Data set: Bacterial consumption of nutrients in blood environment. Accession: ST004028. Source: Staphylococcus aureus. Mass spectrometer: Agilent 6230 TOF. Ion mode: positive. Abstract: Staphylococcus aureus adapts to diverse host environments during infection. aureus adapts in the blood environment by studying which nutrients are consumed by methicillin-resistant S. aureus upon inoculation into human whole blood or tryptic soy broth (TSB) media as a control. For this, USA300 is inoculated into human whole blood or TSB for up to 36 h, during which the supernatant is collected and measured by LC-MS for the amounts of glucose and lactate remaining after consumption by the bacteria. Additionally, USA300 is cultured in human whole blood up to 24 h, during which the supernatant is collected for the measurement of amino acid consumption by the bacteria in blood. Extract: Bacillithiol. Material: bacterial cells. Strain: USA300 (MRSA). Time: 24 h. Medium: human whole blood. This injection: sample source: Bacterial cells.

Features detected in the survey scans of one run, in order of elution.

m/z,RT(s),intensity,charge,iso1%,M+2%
287.078,735,1.1e4,-,-,-
256.099,736,8.3e3,-,-,-
155.530,737,3.2e4,-,-,-
141.566,737,2.5e4,-,-,-
316.029,737,2.5e4,-,-,-
229.053,737,1.8e4,-,-,-
288.118,737,1.7e4,-,-,-
391.081,737,1.6e4,-,-,-
142.070,737,1.2e4,-,-,-
142.115,737,1.1e4,-,-,-
286.019,737,8.8e3,-,-,-
115.554,737,7.7e3,-,-,-
164.038,738,3.7e4,-,-,-
167.535,738,2.4e4,-,-,-
233.112,738,2.3e4,-,-,-
188.059,738,2.1e4,-,-,-
168.582,738,1.8e4,-,-,-
194.060,738,1.4e4,-,-,-
149.576,738,1.2e4,-,-,-
267.104,738,9.3e3,-,-,-
193.059,739,5.4e4,-,-,-
298.015,739,4.8e4,-,-,-
256.990,739,3.4e4,-,-,-
317.038,739,3.0e4,-,-,-
145.001,739,2.2e4,-,-,-
126.509,739,2.0e4,-,-,-
177.092,739,1.7e4,-,-,-
193.558,739,1.7e4,-,-,-
300.036,739,1.4e4,-,-,-
295.153,739,1.2e4,-,-,-
136.016,739,1.2e4,-,-,-
355.287,739,1.1e4,-,-,-
444.987,739,1.0e4,-,-,-
375.088,739,1.0e4,-,-,-
172.116,739,1.0e4,-,-,-
172.534,739,1.0e4,-,-,-
339.040,739,9.3e3,-,-,-
301.116,739,8.1e3,-,-,-
265.033,739,7.7e3,-,-,-
283.102,740,2.4e4,-,-,-
126.507,740,2.0e4,-,-,-
222.075,740,1.5e4,-,-,-
356.055,740,1.3e4,-,-,-
196.039,740,1.3e4,-,-,-
196.555,740,1.3e4,-,-,-
149.577,740,1.2e4,-,-,-
85.079,740,1.2e4,-,-,-
114.058,740,1.1e4,-,-,-
219.060,740,1.0e4,-,-,-
198.945,740,9.2e3,-,-,-
374.057,740,9.0e3,-,-,-
318.028,740,8.6e3,-,-,-
266.174,740,8.6e3,-,-,-
267.187,740,8.5e3,-,-,-
251.106,740,8.3e3,-,-,-
205.053,741,3.1e4,-,-,-
112.551,741,2.1e4,-,-,-
213.570,741,2.0e4,-,-,-
303.034,741,1.9e4,-,-,-
200.050,741,1.8e4,-,-,-
288.115,741,1.6e4,-,-,-
281.001,741,1.4e4,-,-,-
135.516,741,1.3e4,-,-,-
293.161,741,1.2e4,-,-,-
182.127,741,1.0e4,-,-,-
191.550,741,9.9e3,-,-,-
185.597,741,9.2e3,-,-,-
205.562,741,9.1e3,-,-,-
344.050,741,7.9e3,-,-,-
151.072,742,4.1e4,-,-,-
317.132,742,3.4e4,-,-,-
116.054,742,3.3e4,-,-,-
204.546,742,3.3e4,-,-,-
79.027,742,2.7e4,-,-,-
300.116,742,2.6e4,-,-,-
147.005,742,2.2e4,-,-,-
171.043,742,1.6e4,-,-,-
273.114,742,1.4e4,-,-,-
277.106,742,1.4e4,-,-,-
286.542,742,1.3e4,-,-,-
113.048,742,1.3e4,-,-,-
302.132,742,1.2e4,-,-,-
294.016,742,1.1e4,-,-,-
92.993,742,1.1e4,-,-,-
150.519,742,1.1e4,-,-,-
305.141,742,1.0e4,-,-,-
302.006,742,9.3e3,-,-,-
228.506,742,9.0e3,-,-,-
150.571,742,7.8e3,-,-,-
227.087,743,5.3e4,-,-,-
221.562,743,4.6e4,-,-,-
163.520,743,4.2e4,-,-,-
149.075,743,4.0e4,-,-,-
134.059,743,3.5e4,-,-,-
179.541,743,2.1e4,-,-,-
271.103,743,1.8e4,-,-,-
114.016,743,1.7e4,-,-,-
207.990,743,1.3e4,-,-,-
285.114,743,1.3e4,-,-,-
266.083,743,1.2e4,-,-,-
310.061,743,1.1e4,-,-,-
265.098,743,1.1e4,-,-,-
460.968,743,9.7e3,-,-,-
128.952,743,9.1e3,-,-,-
226.971,743,8.0e3,-,-,-
217.046,744,4.0e4,-,-,-
289.102,744,3.8e4,-,-,-
263.089,744,3.3e4,-,-,-
144.065,744,2.9e4,-,-,-
134.497,744,2.7e4,-,-,-
130.005,744,2.3e4,-,-,-
372.034,744,2.2e4,-,-,-
155.010,744,1.7e4,-,-,-
257.522,744,1.7e4,-,-,-
237.011,744,1.7e4,-,-,-
278.036,744,1.6e4,-,-,-
249.098,744,1.6e4,-,-,-
113.982,744,1.5e4,-,-,-
220.142,744,1.4e4,-,-,-
249.014,744,1.4e4,-,-,-
355.018,744,1.2e4,-,-,-
266.032,744,1.2e4,-,-,-
93.506,744,1.2e4,-,-,-
360.033,744,1.1e4,-,-,-
121.557,744,1.1e4,-,-,-
190.983,744,1.0e4,-,-,-
125.552,744,8.1e3,-,-,-
343.013,744,8.1e3,-,-,-
203.060,745,4.6e4,-,-,-
115.044,745,4.0e4,-,-,-
175.525,745,3.1e4,-,-,-
214.922,745,2.9e4,-,-,-
389.048,745,2.7e4,-,-,-
159.020,745,2.4e4,-,-,-
241.049,745,1.8e4,-,-,-
296.978,745,1.5e4,-,-,-
194.987,745,1.2e4,-,-,-
163.579,745,1.2e4,-,-,-
266.178,745,1.0e4,-,-,-
255.952,745,9.7e3,-,-,-
269.527,745,9.7e3,-,-,-
339.037,745,8.7e3,-,-,-
265.182,746,4.6e4,-,-,-
188.053,746,2.2e4,-,-,-
56.977,746,2.2e4,-,-,-
112.019,746,1.9e4,-,-,-
213.568,746,1.7e4,-,-,-
208.562,746,1.4e4,-,-,-
300.033,746,1.3e4,-,-,-
143.506,746,1.2e4,-,-,-
133.561,746,1.0e4,-,-,-
377.053,746,8.8e3,-,-,-
137.068,747,2.4e4,-,-,-
272.087,747,2.3e4,-,-,-
224.016,747,1.5e4,-,-,-
246.121,748,2.3e4,-,-,-
233.109,748,2.1e4,-,-,-
229.110,748,1.9e4,-,-,-
301.048,748,1.1e4,-,-,-
172.531,748,7.8e3,-,-,-
327.069,749,9.0e3,-,-,-
141.961,749,8.0e3,-,-,-
301.113,749,7.8e3,-,-,-
222.075,750,1.2e4,-,-,-
319.017,750,1.1e4,-,-,-
391.065,750,8.1e3,-,-,-
329.977,751,1.0e4,-,-,-
293.168,751,9.2e3,-,-,-
332.012,753,1.5e4,-,-,-
310.056,753,1.3e4,-,-,-
158.016,753,8.0e3,-,-,-
157.026,754,2.0e4,-,-,-
233.106,754,1.6e4,-,-,-
175.145,754,1.2e4,-,-,-
305.135,754,1.2e4,-,-,-
229.112,755,1.7e4,-,-,-
299.042,755,1.4e4,-,-,-
241.206,755,1.1e4,-,-,-
235.085,756,8.8e3,-,-,-
113.047,757,9.4e3,-,-,-
249.008,758,9.4e3,-,-,-
295.045,759,1.2e4,-,-,-
270.107,759,9.4e3,-,-,-
130.082,760,1.4e4,-,-,-
310.049,760,1.3e4,-,-,-
121.555,760,1.0e4,-,-,-
161.131,761,4.3e4,-,-,-
223.638,761,2.3e4,-,-,-
333.036,761,2.0e4,-,-,-
217.108,761,1.3e4,-,-,-
252.020,762,1.5e4,-,-,-
152.950,762,9.7e3,-,-,-
157.170,763,1.8e4,-,-,-
235.967,763,1.0e4,-,-,-
226.978,763,7.9e3,-,-,-
113.101,764,3.3e4,-,-,-
141.099,764,3.1e4,-,-,-
89.104,765,2.6e4,-,-,-
313.019,766,9.5e3,-,-,-
223.199,766,9.4e3,-,-,-
337.038,766,9.0e3,-,-,-
270.110,767,8.7e3,-,-,-
205.158,768,1.6e4,-,-,-
233.972,768,1.2e4,-,-,-
266.167,769,1.6e4,-,-,-
208.181,769,9.1e3,-,-,-
235.011,770,1.4e4,-,-,-
340.049,770,1.0e4,-,-,-
276.999,771,1.9e4,-,-,-
144.111,771,1.6e4,-,-,-
247.183,771,1.4e4,-,-,-
283.034,771,1.1e4,-,-,-
293.176,771,8.8e3,-,-,-
172.083,771,7.8e3,-,-,-
335.036,772,3.1e4,1,19,29
141.034,772,2.0e4,-,-,-
58.065,772,1.9e4,-,-,-
112.553,772,1.8e4,-,-,-
367.069,772,1.7e4,-,-,-
182.114,772,1.3e4,-,-,-
226.984,772,9.3e3,-,-,-
211.090,773,3.3e4,-,-,-
350.055,773,2.4e4,-,-,-
113.107,773,2.2e4,-,-,-
295.214,773,1.2e4,-,-,-
298.019,773,1.0e4,-,-,-
293.096,773,9.6e3,-,-,-
300.203,773,9.4e3,-,-,-
158.155,773,9.2e3,-,-,-
357.059,773,8.3e3,-,-,-
352.977,773,8.2e3,-,-,-
371.076,773,7.8e3,-,-,-
352.052,774,5.3e4,1,17,-
369.067,774,3.7e4,-,-,-
223.071,774,2.9e4,-,-,-
215.105,774,2.4e4,-,-,-
236.094,774,1.9e4,-,-,-
274.998,774,1.8e4,-,-,-
170.065,774,1.6e4,-,-,-
196.077,774,1.5e4,-,-,-
147.015,774,1.4e4,-,-,-
293.043,774,1.4e4,-,-,-
249.101,774,1.2e4,-,-,-
318.022,774,1.1e4,-,-,-
178.059,774,8.6e3,-,-,-
371.004,774,8.1e3,-,-,-
192.947,774,7.9e3,-,-,-
151.067,775,3.8e4,-,-,-
328.966,775,3.4e4,-,-,-
126.101,775,2.7e4,-,-,-
193.077,775,2.3e4,-,-,-
369.992,775,2.2e4,-,-,-
205.055,775,1.9e4,-,-,-
114.091,775,1.8e4,-,-,-
295.041,775,1.5e4,-,-,-
200.033,775,1.4e4,-,-,-
145.006,775,1.0e4,-,-,-
94.588,775,9.6e3,-,-,-
343.064,775,9.2e3,-,-,-
359.013,775,9.1e3,-,-,-
327.072,775,8.8e3,-,-,-
952.395,775,8.6e3,-,-,-
266.096,775,8.3e3,-,-,-
149.066,776,4.9e4,-,-,-
116.527,776,3.0e4,-,-,-
387.007,776,2.8e4,-,-,-
137.062,776,2.5e4,-,-,-
233.089,776,1.5e4,-,-,-
159.013,776,1.4e4,-,-,-
313.008,776,1.1e4,-,-,-
326.051,776,1.0e4,-,-,-
389.030,776,1.0e4,-,-,-
307.034,776,1.0e4,-,-,-
311.952,776,8.6e3,-,-,-
116.061,777,3.1e4,-,-,-
134.060,777,2.9e4,-,-,-
248.093,777,1.9e4,-,-,-
237.093,777,1.9e4,-,-,-
288.113,777,1.1e4,-,-,-
218.062,777,9.0e3,-,-,-
323.044,777,8.4e3,-,-,-
163.580,777,8.0e3,-,-,-
372.021,777,7.9e3,-,-,-
177.083,778,1.7e4,-,-,-
302.968,778,1.6e4,-,-,-
216.052,778,1.6e4,-,-,-
188.060,778,1.2e4,-,-,-
177.147,778,1.1e4,-,-,-
345.014,778,8.8e3,-,-,-
210.092,779,2.6e4,-,-,-
276.072,779,8.8e3,-,-,-
241.111,780,5.0e4,-,-,-
257.132,780,1.4e4,-,-,-
175.024,781,3.5e4,-,-,-
132.140,781,2.5e4,-,-,-
310.207,781,1.5e4,-,-,-
224.115,781,1.3e4,-,-,-
200.178,781,1.2e4,-,-,-
204.049,781,9.4e3,-,-,-
241.111,782,5.4e4,-,-,-
158.005,782,5.2e4,-,-,-
197.076,782,4.3e4,-,-,-
233.647,782,2.5e4,2,36,-
235.082,782,2.2e4,-,-,-
250.106,782,1.3e4,-,-,-
222.103,782,1.2e4,-,-,-
170.072,782,1.0e4,-,-,-
279.091,782,9.4e3,-,-,-
422.984,782,8.1e3,-,-,-
221.116,783,5.4e4,-,-,-
221.067,783,3.8e4,-,-,-
259.644,783,1.7e4,-,-,-
233.073,783,1.7e4,-,-,-
203.103,783,1.3e4,-,-,-
150.023,783,1.0e4,-,-,-
265.110,784,3.6e4,-,-,-
193.084,784,2.2e4,-,-,-
223.125,784,2.0e4,-,-,-
305.100,784,9.1e3,-,-,-
624.331,784,9.0e3,-,-,-
997.419,784,7.8e3,-,-,-
352.212,784,7.8e3,-,-,-
462.217,784,7.8e3,-,-,-
403.895,785,3.6e4,-,-,-
149.597,785,2.6e4,-,-,-
217.114,785,2.3e4,-,-,-
498.950,785,2.1e4,3,80,-
141.034,785,2.1e4,-,-,-
605.332,785,1.5e4,2,60,-
256.128,785,1.3e4,-,-,-
366.229,785,9.7e3,-,-,-
404.562,785,9.7e3,-,-,-
323.045,785,9.5e3,-,-,-
351.705,785,7.8e3,-,-,-
127.122,786,2.8e4,-,-,-
205.063,786,1.5e4,-,-,-
171.085,786,1.3e4,-,-,-
303.092,786,9.8e3,-,-,-
159.004,786,8.2e3,-,-,-
268.123,786,7.9e3,-,-,-
229.114,787,3.0e4,-,-,-
215.115,787,2.0e4,-,-,-
779.693,787,1.5e4,-,-,-
560.974,787,8.5e3,-,-,-
249.210,787,8.3e3,-,-,-
291.092,787,8.0e3,-,-,-
196.082,788,1.4e4,-,-,-
329.524,788,1.2e4,-,-,-
254.113,788,8.9e3,-,-,-
543.219,788,7.7e3,-,-,-
300.208,789,1.3e4,-,-,-
263.091,789,1.3e4,-,-,-
279.098,789,9.9e3,-,-,-
328.286,789,9.8e3,-,-,-
279.152,789,7.7e3,-,-,-
103.089,790,4.2e4,-,-,-
241.808,790,1.2e4,-,-,-
237.098,791,2.1e4,-,-,-
372.215,791,2.1e4,3,75,-
239.185,791,1.5e4,-,-,-
251.117,791,1.5e4,-,-,-
557.808,791,1.4e4,2,85,-
621.861,791,1.3e4,2,66,-
586.341,791,1.2e4,-,-,-
161.129,791,1.2e4,-,-,-
362.209,791,8.9e3,-,-,-
451.239,791,8.5e3,-,-,-
391.235,792,5.0e4,3,68,-
182.117,792,2.2e4,-,-,-
199.646,792,1.5e4,-,-,-
857.462,792,1.5e4,-,-,-
379.239,792,1.4e4,-,-,-
285.083,792,1.3e4,-,-,-
270.113,792,1.0e4,-,-,-
303.243,792,9.6e3,-,-,-
360.257,792,9.1e3,-,-,-
453.238,792,8.0e3,-,-,-
144.126,793,4.9e4,-,-,-
252.168,793,4.0e4,2,26,-
168.448,793,3.6e4,3,27,-
657.377,793,2.5e4,2,61,-
408.565,793,2.1e4,-,-,-
295.155,793,1.9e4,-,-,-
408.905,793,1.4e4,-,-,-
208.147,793,1.1e4,-,-,-
173.177,793,9.6e3,-,-,-
144.629,793,7.8e3,-,-,-
223.089,794,2.1e4,-,-,-
952.395,794,1.1e4,-,-,-
438.258,795,2.4e4,-,-,-
236.098,795,1.3e4,-,-,-
550.783,795,9.6e3,-,-,-
556.281,795,8.4e3,-,-,-
721.051,796,2.8e4,3,128,-
656.877,796,2.0e4,-,-,-
667.867,796,1.5e4,2,103,-
265.178,796,9.3e3,-,-,-
550.531,796,9.0e3,2,74,-
292.256,796,7.8e3,-,-,-
428.292,797,2.3e4,1,31,-
